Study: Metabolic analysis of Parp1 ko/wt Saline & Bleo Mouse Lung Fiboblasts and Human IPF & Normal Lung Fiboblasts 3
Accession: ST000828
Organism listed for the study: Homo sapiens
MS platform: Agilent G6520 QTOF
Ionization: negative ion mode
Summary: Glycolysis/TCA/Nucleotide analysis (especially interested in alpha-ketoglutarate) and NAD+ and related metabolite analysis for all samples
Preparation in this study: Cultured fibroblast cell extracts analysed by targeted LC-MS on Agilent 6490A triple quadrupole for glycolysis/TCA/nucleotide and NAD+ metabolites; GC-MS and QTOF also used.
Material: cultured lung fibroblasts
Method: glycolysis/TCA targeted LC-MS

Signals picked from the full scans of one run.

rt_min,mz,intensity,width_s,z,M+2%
2.79,754.554,5.8e3,25,1,-
2.81,795.570,2.5e4,20,-,-
2.81,694.480,5.7e3,14,1,-
2.84,289.107,1.9e4,12,1,-
2.84,753.552,1.7e4,26,-,-
2.86,742.537,6.1e4,17,1,-
2.86,714.507,4.9e4,14,1,-
2.86,726.540,2.8e4,20,-,-
2.86,712.495,5.2e3,14,1,-
2.86,782.543,4.1e3,13,1,-
2.86,229.081,4.1e3,23,-,-
2.87,698.512,2.0e4,14,-,-
2.87,672.495,1.2e4,14,-,-
2.89,716.521,6.3e4,16,1,18
2.89,700.526,5.9e4,19,1,-
2.89,744.549,3.1e4,21,1,-
2.89,688.491,2.0e4,14,1,24
2.94,728.549,1.1e4,34,-,-
2.96,302.065,4.0e3,32,-,-
2.99,498.928,1.1e4,10,1,7
3.02,727.538,1.4e4,31,-,-
3.02,729.553,5.2e3,32,-,-
3.04,865.502,2.0e5,13,1,-
3.04,867.515,1.2e5,13,1,-
3.04,871.684,4.2e3,30,1,-
3.04,319.118,4.2e3,16,1,-
3.07,843.515,5.3e4,14,1,-
3.07,111.019,8.2e3,25,-,-
3.09,841.501,9.6e4,13,1,-
3.09,839.485,2.3e4,13,1,-
3.09,845.531,2.1e4,13,1,-
3.11,821.531,1.3e5,16,1,24
3.11,699.497,1.4e4,12,-,-
3.12,819.517,2.9e5,14,1,-
3.12,817.502,1.4e5,13,1,-
3.12,673.482,1.1e4,14,-,-
3.12,702.527,8.7e3,32,-,-
3.12,193.070,6.0e3,34,-,-
3.12,709.485,4.5e3,15,-,-
3.14,815.486,1.3e4,13,-,-
3.14,687.498,5.0e3,17,-,-
3.14,675.497,4.1e3,19,1,-
3.16,791.499,3.5e4,13,-,-
3.16,792.555,2.8e4,16,-,-
3.16,816.500,6.6e3,9,-,-
3.17,326.110,5.8e3,34,-,-
3.17,280.042,5.5e3,48,-,-
3.17,674.499,5.4e3,32,-,-
3.21,281.036,1.5e4,38,1,-
3.21,464.312,8.9e3,14,-,-
3.22,243.062,8.4e4,43,1,-
3.22,279.038,4.3e4,45,-,-
3.22,134.047,6.5e3,49,-,-
3.22,616.461,4.4e3,16,1,-
3.22,200.056,4.1e3,45,-,-
3.24,253.092,1.3e4,33,-,-
3.24,588.462,1.3e4,15,1,-
3.24,602.451,9.2e3,15,1,-
3.27,59.014,8.8e3,118,-,-
3.29,480.308,4.1e4,14,1,6
3.29,574.449,1.9e4,15,1,13
3.29,524.276,9.3e3,12,1,-
3.29,462.297,7.5e3,13,-,-
3.31,618.475,1.6e4,15,1,15
3.31,560.434,4.0e3,15,1,-
3.32,421.226,3.5e5,13,1,8
3.32,436.282,3.8e4,12,1,7
3.32,478.293,1.3e4,14,-,-
3.34,604.460,2.9e4,15,1,13
3.34,500.277,1.4e4,14,1,14
3.34,479.305,4.9e3,12,-,-
3.36,793.503,1.7e5,29,1,-
3.36,465.303,1.5e5,13,1,10
3.36,795.517,1.2e5,30,1,-
3.36,797.530,5.5e4,27,1,20
3.37,452.277,3.0e4,17,1,5
3.41,590.446,1.0e4,16,1,13
3.42,769.502,1.6e5,19,1,-
3.42,771.516,1.3e5,28,-,-
3.46,773.532,1.8e5,28,-,-
3.47,744.505,1.7e4,12,-,-
3.47,293.178,6.6e3,11,1,-
3.49,747.517,9.8e5,15,1,12
3.49,745.502,6.4e5,15,1,-
3.49,743.488,3.8e4,16,-,-
3.49,733.501,1.0e4,15,1,-
3.49,761.543,8.6e3,12,-,-
3.49,759.517,7.0e3,17,-,-
3.51,735.513,4.3e3,17,-,-
3.52,721.501,3.6e5,14,1,-
3.52,719.486,3.1e5,14,1,-
3.52,717.474,2.0e4,14,1,-
3.54,707.486,5.0e3,15,1,-
3.57,693.469,4.4e4,14,1,10
3.57,778.558,6.1e3,16,1,-
3.59,339.199,1.3e4,13,1,10
3.59,691.454,6.1e3,14,1,-
3.61,791.540,4.5e3,14,-,-
3.62,265.147,1.3e4,13,1,-
3.64,325.183,2.9e4,14,1,9
